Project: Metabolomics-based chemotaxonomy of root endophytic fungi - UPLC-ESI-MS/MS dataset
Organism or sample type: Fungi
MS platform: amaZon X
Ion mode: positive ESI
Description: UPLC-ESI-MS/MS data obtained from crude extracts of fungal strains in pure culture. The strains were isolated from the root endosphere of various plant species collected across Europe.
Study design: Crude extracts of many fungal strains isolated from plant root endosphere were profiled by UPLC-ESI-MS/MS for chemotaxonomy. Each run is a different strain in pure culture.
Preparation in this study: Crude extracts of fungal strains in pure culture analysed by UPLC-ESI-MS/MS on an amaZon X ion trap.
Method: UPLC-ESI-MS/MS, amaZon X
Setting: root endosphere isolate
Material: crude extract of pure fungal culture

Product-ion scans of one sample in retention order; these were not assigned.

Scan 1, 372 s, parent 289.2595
{219.042, 6}
{229.011, 6}
{245.978, 7}
{247.002, 100}
{247.987, 7}
{261.024, 14}
{270.985, 26}
{273.989, 18}

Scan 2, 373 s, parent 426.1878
{193.078, 25}
{221.034, 22}
{249.129, 22}
{290.014, 65}
{306.981, 51}
{311.053, 28}
{313.053, 28}
{314.136, 24}
{324.047, 53}
{326.166, 43}
{340.070, 59}
{360.092, 30}
{378.079, 28}
{380.044, 38}
{381.217, 49}
{382.099, 55}
{388.388, 35}
{389.931, 30}
{398.169, 33}
{407.090, 65}
{408.131, 100}
{409.123, 43}

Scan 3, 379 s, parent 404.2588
{199.081, 8}
{226.053, 11}
{227.117, 7}
{245.096, 6}
{251.101, 4}
{279.144, 5}
{320.152, 7}
{322.103, 9}
{324.189, 4}
{325.128, 6}
{332.115, 5}
{340.090, 6}
{343.141, 6}
{350.124, 31}
{351.142, 9}
{358.121, 7}
{368.114, 94}
{369.097, 23}
{385.149, 4}
{386.108, 100}
{387.092, 16}

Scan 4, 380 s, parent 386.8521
{227.108, 6}
{245.090, 6}
{251.132, 5}
{263.063, 4}
{291.118, 10}
{304.120, 5}
{306.154, 20}
{316.142, 9}
{320.106, 5}
{322.126, 10}
{324.124, 24}
{326.177, 6}
{334.108, 18}
{340.108, 7}
{342.137, 6}
{343.024, 6}
{350.133, 30}
{351.179, 8}
{352.154, 32}
{368.129, 100}
{369.117, 24}
{370.111, 23}

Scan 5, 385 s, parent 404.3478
{125.061, 6}
{199.057, 15}
{217.106, 5}
{227.104, 28}
{245.073, 23}
{249.138, 5}
{251.102, 11}
{263.051, 10}
{279.097, 8}
{304.092, 7}
{322.201, 7}
{323.200, 5}
{338.151, 8}
{340.055, 5}
{350.126, 19}
{351.116, 8}
{355.946, 15}
{356.152, 7}
{368.100, 100}
{369.103, 22}
{386.120, 88}
{387.080, 20}

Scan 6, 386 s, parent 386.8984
{199.134, 9}
{227.150, 6}
{245.029, 8}
{251.096, 6}
{291.118, 8}
{306.065, 17}
{316.051, 10}
{322.098, 16}
{323.164, 6}
{324.122, 36}
{325.113, 9}
{332.126, 6}
{334.094, 15}
{340.144, 16}
{342.150, 9}
{350.106, 27}
{351.135, 13}
{352.143, 27}
{358.183, 7}
{368.106, 100}
{369.094, 33}
{370.141, 32}

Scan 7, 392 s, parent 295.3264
{147.132, 11}
{175.098, 10}
{179.095, 7}
{189.113, 34}
{193.097, 4}
{203.079, 13}
{217.090, 100}
{218.135, 9}
{221.074, 22}
{245.080, 67}
{246.093, 8}
{263.106, 14}
{277.050, 5}

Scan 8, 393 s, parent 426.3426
{182.050, 13}
{223.014, 13}
{267.020, 17}
{284.135, 13}
{285.172, 21}
{290.038, 75}
{307.057, 26}
{324.080, 63}
{325.004, 18}
{340.030, 100}
{340.999, 37}
{352.060, 11}
{364.016, 20}
{365.047, 12}
{378.110, 24}
{379.089, 15}
{381.024, 28}
{382.155, 46}
{406.921, 13}
{407.205, 35}
{408.101, 55}
{409.229, 27}

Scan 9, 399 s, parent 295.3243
{147.129, 8}
{175.143, 10}
{177.133, 7}
{179.115, 9}
{189.114, 27}
{203.089, 8}
{217.099, 100}
{218.051, 8}
{221.090, 21}
{245.078, 63}
{246.090, 5}
{263.063, 12}
{275.128, 5}
{277.131, 6}

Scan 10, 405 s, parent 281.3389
{109.096, 88}
{111.071, 38}
{119.083, 11}
{121.104, 9}
{123.097, 11}
{137.076, 54}
{141.064, 21}
{147.124, 17}
{151.151, 12}
{153.022, 18}
{155.013, 100}
{156.020, 11}
{161.152, 29}
{165.080, 19}
{175.080, 11}
{179.079, 81}
{180.046, 12}
{189.088, 33}
{193.063, 10}
{207.121, 95}
{225.112, 13}
{249.090, 58}

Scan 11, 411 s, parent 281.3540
{109.087, 73}
{111.055, 40}
{121.094, 9}
{123.137, 11}
{135.133, 9}
{137.076, 43}
{139.043, 14}
{141.066, 26}
{147.099, 17}
{149.096, 8}
{151.141, 11}
{153.028, 14}
{155.060, 77}
{161.096, 21}
{165.108, 26}
{179.107, 74}
{185.152, 8}
{189.070, 25}
{193.082, 20}
{203.122, 12}
{207.094, 100}
{249.108, 51}

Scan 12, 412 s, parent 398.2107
{126.114, 25}
{155.112, 19}
{157.049, 28}
{158.059, 19}
{171.044, 29}
{204.928, 21}
{253.211, 51}
{308.022, 18}
{327.270, 52}
{334.117, 22}
{352.100, 36}
{352.989, 18}
{354.088, 28}
{363.056, 21}
{366.054, 30}
{374.729, 23}
{379.354, 24}
{380.166, 32}
{381.109, 24}
{382.128, 33}
{383.284, 19}
{396.251, 100}

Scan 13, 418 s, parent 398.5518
{157.104, 11}
{253.169, 30}
{294.885, 11}
{310.050, 13}
{312.080, 10}
{322.053, 14}
{327.164, 12}
{337.106, 18}
{338.108, 35}
{339.073, 21}
{341.023, 19}
{342.034, 10}
{353.060, 12}
{354.110, 29}
{355.261, 16}
{362.087, 11}
{379.111, 36}
{379.322, 17}
{380.217, 51}
{381.056, 100}
{382.159, 20}
{386.024, 13}

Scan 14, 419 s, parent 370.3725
{218.044, 8}
{267.055, 4}
{269.154, 9}
{306.110, 11}
{307.094, 4}
{316.115, 6}
{324.110, 12}
{325.140, 4}
{334.127, 39}
{335.092, 9}
{352.099, 100}
{353.108, 12}

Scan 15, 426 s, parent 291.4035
{105.086, 5}
{109.145, 4}
{145.035, 6}
{171.168, 7}
{174.108, 8}
{199.014, 5}
{203.053, 4}
{215.990, 4}
{230.067, 4}
{231.094, 12}
{235.148, 5}
{245.054, 13}
{247.114, 7}
{249.058, 100}
{263.038, 8}
{267.834, 5}
{272.060, 5}
{272.316, 5}
{273.056, 51}
{273.231, 13}
{275.184, 7}

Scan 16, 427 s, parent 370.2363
{199.003, 12}
{206.048, 14}
{284.122, 23}
{290.132, 17}
{292.189, 16}
{294.243, 14}
{308.146, 13}
{309.035, 13}
{310.243, 57}
{322.100, 25}
{323.092, 17}
{324.000, 15}
{325.186, 36}
{326.122, 13}
{334.133, 44}
{340.094, 13}
{342.172, 19}
{350.183, 85}
{351.131, 70}
{352.104, 100}
{353.210, 32}
{354.260, 20}

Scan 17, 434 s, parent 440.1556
{261.015, 16}
{281.167, 17}
{290.029, 39}
{307.097, 21}
{309.211, 16}
{314.986, 14}
{321.113, 19}
{324.209, 16}
{338.136, 36}
{339.083, 16}
{351.061, 14}
{354.098, 19}
{355.070, 20}
{377.174, 19}
{395.262, 25}
{398.077, 12}
{403.240, 32}
{405.241, 34}
{420.215, 12}
{421.224, 100}
{422.096, 53}
{423.199, 85}

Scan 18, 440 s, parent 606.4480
{239.974, 9}
{275.975, 8}
{277.000, 8}
{299.991, 12}
{302.709, 5}
{317.014, 18}
{318.004, 33}
{341.926, 6}
{343.993, 14}
{402.079, 9}
{403.015, 11}
{419.182, 5}
{420.053, 63}
{420.485, 5}
{426.168, 7}
{443.107, 5}
{444.019, 100}
{445.048, 18}
{487.085, 5}
{504.183, 6}
{520.074, 7}
{588.095, 16}

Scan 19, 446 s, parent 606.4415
{240.014, 9}
{275.991, 20}
{276.936, 14}
{317.073, 14}
{318.059, 50}
{343.016, 12}
{385.997, 9}
{388.045, 10}
{402.034, 22}
{403.104, 18}
{420.059, 57}
{442.983, 17}
{444.054, 100}
{504.132, 14}
{519.153, 10}
{520.107, 22}
{532.011, 9}
{556.993, 10}
{569.174, 10}
{587.137, 26}
{588.129, 33}
{589.122, 20}

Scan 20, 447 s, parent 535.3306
{169.119, 20}
{186.901, 17}
{187.110, 16}
{205.041, 16}
{377.019, 19}
{402.298, 41}
{424.141, 17}
{426.070, 29}
{441.049, 16}
{454.033, 25}
{456.077, 16}
{471.008, 33}
{472.042, 56}
{473.024, 27}
{474.091, 70}
{488.997, 17}
{490.105, 20}
{491.193, 18}
{515.207, 23}
{516.328, 60}
{517.053, 100}
{518.181, 21}

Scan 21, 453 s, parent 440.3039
{165.149, 22}
{207.114, 16}
{276.064, 22}
{281.117, 25}
{287.194, 18}
{290.063, 42}
{305.171, 22}
{311.070, 16}
{321.068, 27}
{323.147, 18}
{337.121, 21}
{338.126, 94}
{339.088, 29}
{341.176, 15}
{354.128, 88}
{355.090, 15}
{374.068, 21}
{392.021, 16}
{405.221, 26}
{421.207, 100}
{422.146, 65}
{423.202, 65}

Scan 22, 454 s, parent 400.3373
{250.100, 16}
{320.137, 8}
{322.144, 29}
{323.169, 7}
{338.129, 4}
{340.130, 31}
{341.146, 10}
{350.111, 55}
{351.101, 19}
{368.093, 100}
{369.079, 21}
{382.111, 63}
{383.166, 13}
{386.113, 4}

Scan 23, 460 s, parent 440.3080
{281.100, 15}
{293.218, 8}
{311.175, 11}
{321.140, 17}
{323.168, 14}
{335.195, 15}
{338.134, 19}
{354.054, 15}
{355.101, 8}
{369.120, 8}
{375.259, 12}
{379.188, 8}
{381.309, 9}
{393.214, 10}
{395.164, 8}
{403.247, 19}
{404.204, 8}
{405.235, 31}
{420.237, 11}
{421.240, 100}
{422.222, 37}
{423.257, 70}

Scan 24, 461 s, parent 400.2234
{227.075, 5}
{250.117, 15}
{310.130, 5}
{320.157, 6}
{322.141, 24}
{323.088, 5}
{338.016, 6}
{340.137, 38}
{341.100, 5}
{350.101, 50}
{351.055, 12}
{366.131, 4}
{367.107, 11}
{368.084, 100}
{369.073, 10}
{380.093, 7}
{381.122, 9}
{382.152, 57}
{383.151, 15}
{386.079, 6}
{398.336, 5}

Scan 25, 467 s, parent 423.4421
{255.192, 6}
{277.168, 15}
{281.164, 11}
{283.208, 11}
{293.183, 6}
{295.135, 9}
{299.075, 10}
{309.094, 6}
{325.172, 11}
{327.155, 24}
{335.169, 14}
{341.217, 28}
{342.242, 8}
{345.165, 7}
{347.202, 8}
{353.141, 100}
{354.179, 16}
{365.217, 15}
{381.227, 12}
{387.232, 12}
{405.258, 58}
{406.202, 18}

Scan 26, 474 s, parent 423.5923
{215.181, 11}
{295.115, 10}
{307.179, 10}
{309.149, 16}
{325.122, 17}
{327.185, 14}
{335.111, 13}
{336.172, 11}
{341.176, 19}
{353.152, 45}
{354.167, 17}
{376.183, 11}
{377.178, 12}
{378.298, 11}
{379.265, 18}
{387.239, 12}
{389.302, 15}
{395.274, 12}
{404.230, 20}
{405.254, 100}
{406.228, 47}
{407.262, 41}

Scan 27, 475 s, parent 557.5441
{185.042, 8}
{203.127, 12}
{353.143, 12}
{354.029, 8}
{354.255, 8}
{371.144, 46}
{372.213, 10}
{389.156, 100}
{390.041, 17}
{390.228, 8}
{492.194, 8}
{496.101, 11}
{497.229, 8}
{510.118, 16}
{511.102, 11}
{512.117, 11}
{515.064, 11}
{527.102, 8}
{538.078, 34}
{539.107, 39}
{540.163, 42}
{541.234, 12}

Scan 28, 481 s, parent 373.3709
{127.140, 49}
{133.146, 12}
{151.117, 13}
{169.128, 47}
{187.087, 100}
{188.013, 8}
{205.069, 13}
{355.152, 6}

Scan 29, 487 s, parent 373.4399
{127.100, 49}
{133.089, 10}
{151.104, 13}
{169.104, 45}
{187.099, 100}
{188.059, 7}
{205.073, 10}

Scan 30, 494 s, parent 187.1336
{127.103, 100}
{128.088, 5}
{169.105, 56}
{170.138, 5}

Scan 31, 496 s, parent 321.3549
{129.014, 39}
{146.959, 28}
{174.147, 28}
{181.995, 86}
{185.115, 68}
{189.085, 33}
{215.078, 29}
{273.115, 66}
{293.272, 37}
{294.840, 65}
{303.192, 100}
{304.206, 58}
{317.960, 29}

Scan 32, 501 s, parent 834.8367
{301.011, 14}
{318.031, 17}
{319.025, 14}
{444.112, 33}
{445.027, 15}
{485.421, 12}
{486.138, 46}
{487.184, 11}
{612.078, 28}
{630.032, 23}
{630.254, 9}
{648.228, 12}
{649.119, 11}
{654.303, 9}
{670.182, 9}
{671.531, 9}
{671.799, 17}
{672.192, 100}
{673.176, 16}
{698.034, 9}
{816.403, 21}
{817.309, 25}

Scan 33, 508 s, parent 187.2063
{127.109, 100}
{128.030, 8}
{140.834, 4}
{149.033, 8}
{150.152, 5}
{152.053, 12}
{161.866, 7}
{167.094, 23}
{169.058, 45}

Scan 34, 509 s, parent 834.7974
{444.195, 12}
{445.139, 10}
{486.134, 12}
{495.238, 60}
{496.290, 13}
{612.260, 8}
{630.108, 20}
{648.228, 8}
{649.243, 19}
{651.129, 12}
{652.045, 8}
{672.222, 33}
{718.149, 11}
{719.025, 10}
{719.222, 17}
{796.281, 26}
{797.277, 18}
{812.746, 12}
{814.317, 100}
{815.291, 49}
{816.305, 20}
{817.312, 16}

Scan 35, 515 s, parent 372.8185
{109.120, 54}
{127.138, 60}
{133.095, 29}
{141.125, 16}
{151.080, 17}
{157.053, 9}
{166.859, 12}
{167.092, 34}
{168.974, 21}
{169.174, 12}
{169.959, 9}
{172.991, 12}
{185.044, 83}
{187.072, 100}
{203.053, 50}
{205.112, 11}
{214.991, 11}
{260.147, 11}
{347.803, 10}
{352.250, 11}
{353.163, 61}
{355.174, 13}

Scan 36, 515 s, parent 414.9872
{119.117, 100}
{120.081, 6}
{127.042, 7}
{133.100, 20}
{247.039, 9}
{259.081, 5}
{277.007, 12}
{279.084, 10}
{295.048, 26}
{397.156, 21}

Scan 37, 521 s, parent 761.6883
{389.182, 94}
{390.142, 19}
{413.162, 4}
{575.258, 100}
{576.183, 21}
{576.322, 4}
{577.226, 10}
{599.302, 7}

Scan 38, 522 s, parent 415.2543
{119.115, 100}
{120.123, 6}
{133.100, 25}
{227.061, 11}
{228.200, 4}
{246.942, 8}
{276.791, 7}
{277.167, 6}
{279.110, 11}
{295.021, 28}
{395.179, 5}
{397.208, 15}

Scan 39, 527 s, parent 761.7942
{389.153, 100}
{390.197, 18}
{391.169, 5}
{575.250, 81}
{576.214, 26}
{599.355, 5}

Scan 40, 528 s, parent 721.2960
{295.096, 16}
{313.115, 16}
{337.233, 45}
{354.776, 27}
{355.165, 45}
{372.441, 14}
{372.855, 14}
{373.166, 41}
{481.205, 15}
{499.206, 91}
{500.259, 12}
{517.231, 100}
{518.171, 35}
{523.260, 15}
{534.830, 9}
{540.690, 10}
{541.052, 17}
{541.348, 14}
{701.110, 12}
{703.319, 71}
{704.081, 8}
{704.339, 13}

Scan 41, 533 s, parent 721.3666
{295.137, 25}
{296.065, 10}
{312.998, 9}
{331.041, 16}
{337.175, 49}
{354.044, 12}
{354.922, 20}
{355.189, 18}
{372.843, 11}
{373.170, 29}
{481.196, 34}
{499.219, 100}
{500.126, 11}
{517.229, 80}
{518.249, 24}
{534.998, 18}
{541.126, 15}
{701.295, 10}
{702.997, 12}
{703.336, 45}
{704.094, 12}
{704.368, 11}

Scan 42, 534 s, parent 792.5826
{318.007, 15}
{444.159, 16}
{485.191, 4}
{486.143, 46}
{487.094, 10}
{512.135, 4}
{594.054, 7}
{610.204, 5}
{611.865, 13}
{612.215, 63}
{613.178, 16}
{628.216, 9}
{629.147, 4}
{630.148, 100}
{631.178, 38}

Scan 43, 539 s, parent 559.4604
{167.834, 6}
{169.084, 68}
{187.026, 100}
{205.086, 9}
{229.101, 16}
{336.024, 15}
{337.209, 66}
{338.194, 12}
{353.652, 10}
{354.765, 29}
{355.117, 71}
{356.048, 6}
{356.742, 9}
{371.974, 6}
{372.856, 16}
{373.112, 28}
{373.353, 25}
{375.085, 7}
{414.147, 7}
{523.303, 15}
{540.922, 6}
{541.304, 54}

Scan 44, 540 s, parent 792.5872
{318.055, 12}
{444.115, 12}
{486.088, 28}
{487.065, 7}
{512.174, 5}
{612.172, 19}
{613.020, 4}
{628.273, 10}
{629.245, 5}
{630.178, 100}
{631.144, 29}

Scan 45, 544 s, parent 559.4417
{169.106, 55}
{185.034, 9}
{187.094, 100}
{188.052, 9}
{205.123, 9}
{229.138, 17}
{274.008, 10}
{337.199, 60}
{338.102, 20}
{353.037, 9}
{354.705, 20}
{355.142, 90}
{356.145, 20}
{371.131, 9}
{372.118, 10}
{372.876, 36}
{373.180, 36}
{521.181, 12}
{523.239, 11}
{539.325, 38}
{540.190, 20}
{541.211, 45}

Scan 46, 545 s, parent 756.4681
{355.127, 7}
{372.158, 7}
{372.447, 6}
{372.679, 12}
{373.126, 39}
{517.261, 17}
{558.156, 6}
{558.627, 7}
{559.243, 32}
{720.079, 9}
{720.774, 13}
{721.264, 100}
{722.316, 17}
{736.284, 6}

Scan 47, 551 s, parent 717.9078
{295.192, 8}
{337.206, 19}
{338.151, 10}
{345.094, 100}
{346.093, 9}
{354.976, 11}
{495.290, 6}
{505.317, 12}
{513.299, 16}
{515.190, 11}
{523.296, 49}
{524.362, 6}
{531.227, 63}
{532.252, 22}
{533.172, 12}
{681.320, 29}
{682.269, 12}
{698.383, 8}
{698.895, 8}
{699.334, 58}
{700.112, 8}
{700.330, 11}

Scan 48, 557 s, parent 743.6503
{389.146, 74}
{390.151, 17}
{575.246, 100}
{576.229, 26}
{577.281, 4}

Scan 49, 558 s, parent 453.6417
{160.125, 5}
{175.121, 100}
{176.119, 13}
{187.124, 21}
{197.041, 6}
{226.114, 7}
{228.166, 5}
{269.102, 9}
{279.112, 15}
{283.157, 5}
{339.118, 31}
{355.270, 17}
{391.173, 8}
{393.278, 5}
{394.150, 4}
{395.319, 8}
{409.284, 5}
{419.183, 4}
{434.262, 6}
{435.208, 24}
{436.237, 15}
{437.213, 9}

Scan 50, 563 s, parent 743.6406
{354.842, 8}
{355.197, 11}
{371.169, 20}
{372.968, 17}
{373.203, 14}
{389.173, 85}
{390.195, 18}
{523.283, 20}
{537.195, 8}
{541.129, 21}
{557.266, 22}
{575.258, 100}
{576.234, 27}
{577.293, 8}
{581.345, 8}
{722.533, 10}
{723.281, 71}
{723.466, 13}
{724.062, 18}
{724.370, 21}
{725.404, 16}
{726.309, 7}

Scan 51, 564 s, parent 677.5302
{187.039, 8}
{229.082, 10}
{295.146, 36}
{296.146, 20}
{313.106, 31}
{329.140, 12}
{331.148, 19}
{337.171, 30}
{455.220, 34}
{473.232, 100}
{474.245, 12}
{497.231, 98}
{498.247, 42}
{515.356, 13}
{631.011, 10}
{634.301, 8}
{641.301, 8}
{654.526, 8}
{658.194, 14}
{659.326, 36}
{660.203, 20}
{660.413, 10}

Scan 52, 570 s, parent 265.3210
{103.053, 11}
{105.130, 15}
{107.037, 15}
{109.091, 21}
{111.017, 16}
{121.027, 36}
{123.097, 11}
{133.053, 10}
{135.059, 46}
{137.055, 12}
{145.013, 18}
{159.046, 28}
{162.999, 39}
{164.116, 9}
{167.103, 45}
{173.126, 33}
{177.073, 50}
{187.170, 18}
{194.066, 100}
{194.984, 13}
{197.084, 11}
{205.202, 10}

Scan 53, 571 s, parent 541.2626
{169.121, 91}
{170.160, 26}
{179.013, 15}
{187.058, 35}
{188.022, 9}
{229.028, 15}
{258.178, 8}
{337.080, 22}
{338.003, 18}
{354.794, 44}
{355.072, 100}
{355.897, 15}
{356.167, 31}
{394.960, 9}
{422.020, 8}
{439.969, 8}
{487.553, 7}
{522.253, 16}
{522.751, 11}
{523.277, 48}
{524.210, 16}
{525.029, 14}

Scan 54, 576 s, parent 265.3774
{107.145, 58}
{121.123, 32}
{123.129, 19}
{133.073, 22}
{135.084, 81}
{141.059, 24}
{145.060, 56}
{149.160, 42}
{151.083, 31}
{159.052, 29}
{163.077, 78}
{167.028, 51}
{173.128, 26}
{177.046, 100}
{194.084, 67}
{195.079, 37}
{205.152, 23}
{211.151, 23}
{240.844, 20}
{245.167, 34}
{246.086, 42}
{247.169, 36}

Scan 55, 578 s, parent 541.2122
{167.093, 16}
{169.115, 95}
{170.165, 14}
{185.109, 11}
{187.124, 55}
{336.737, 14}
{337.202, 48}
{338.116, 12}
{353.129, 28}
{355.200, 100}
{356.069, 18}
{407.279, 18}
{494.166, 9}
{495.111, 9}
{503.226, 9}
{510.616, 10}
{520.874, 10}
{521.295, 51}
{522.249, 13}
{522.538, 11}
{523.327, 51}
{524.323, 25}

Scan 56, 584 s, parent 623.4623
{369.202, 32}
{373.152, 92}
{423.153, 100}
{456.407, 53}
{457.442, 33}
{460.190, 30}
{477.186, 41}
{509.159, 34}
{551.142, 33}
{552.164, 31}
{558.090, 39}
{558.893, 44}
{561.096, 30}
{569.193, 94}
{578.221, 32}
{585.212, 32}
{587.352, 27}
{604.267, 68}
{605.213, 83}
{606.098, 51}
{606.366, 29}
{607.254, 35}

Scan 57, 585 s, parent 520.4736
{169.104, 5}
{184.061, 26}
{185.104, 4}
{337.251, 7}
{502.286, 100}
{503.272, 26}

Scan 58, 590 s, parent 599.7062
{209.094, 6}
{227.140, 15}
{395.234, 89}
{396.252, 18}
{413.275, 100}
{414.213, 21}
{537.403, 5}

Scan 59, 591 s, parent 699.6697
{345.121, 68}
{346.131, 12}
{531.213, 100}
{532.231, 24}
{537.332, 5}

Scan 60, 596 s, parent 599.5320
{208.960, 6}
{227.119, 10}
{395.212, 71}
{396.209, 18}
{413.233, 100}
{414.189, 23}
{483.109, 4}
{484.240, 10}
{537.385, 6}

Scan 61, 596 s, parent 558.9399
{169.166, 29}
{185.030, 6}
{187.071, 72}
{205.216, 9}
{327.080, 8}
{337.138, 39}
{353.120, 6}
{354.348, 6}
{355.220, 44}
{371.070, 13}
{371.857, 6}
{372.147, 7}
{373.076, 100}
{373.883, 8}
{465.361, 6}
{521.315, 10}
{539.316, 40}
{539.889, 7}
{540.195, 24}
{540.425, 8}
{540.820, 22}
{541.146, 79}

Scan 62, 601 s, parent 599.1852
{227.147, 20}
{297.107, 9}
{395.231, 100}
{396.239, 22}
{411.250, 9}
{413.242, 92}
{414.245, 19}
{483.204, 28}
{484.254, 9}

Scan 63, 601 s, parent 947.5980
{387.117, 23}
{388.118, 8}
{389.171, 83}
{390.208, 9}
{395.253, 13}
{573.243, 39}
{574.224, 11}
{575.243, 100}
{576.262, 22}
{579.294, 9}
{581.305, 42}
{582.243, 7}
{599.341, 4}
{759.368, 29}
{760.334, 10}
{761.396, 73}
{762.380, 18}
{783.444, 7}
{785.522, 9}
{786.428, 5}
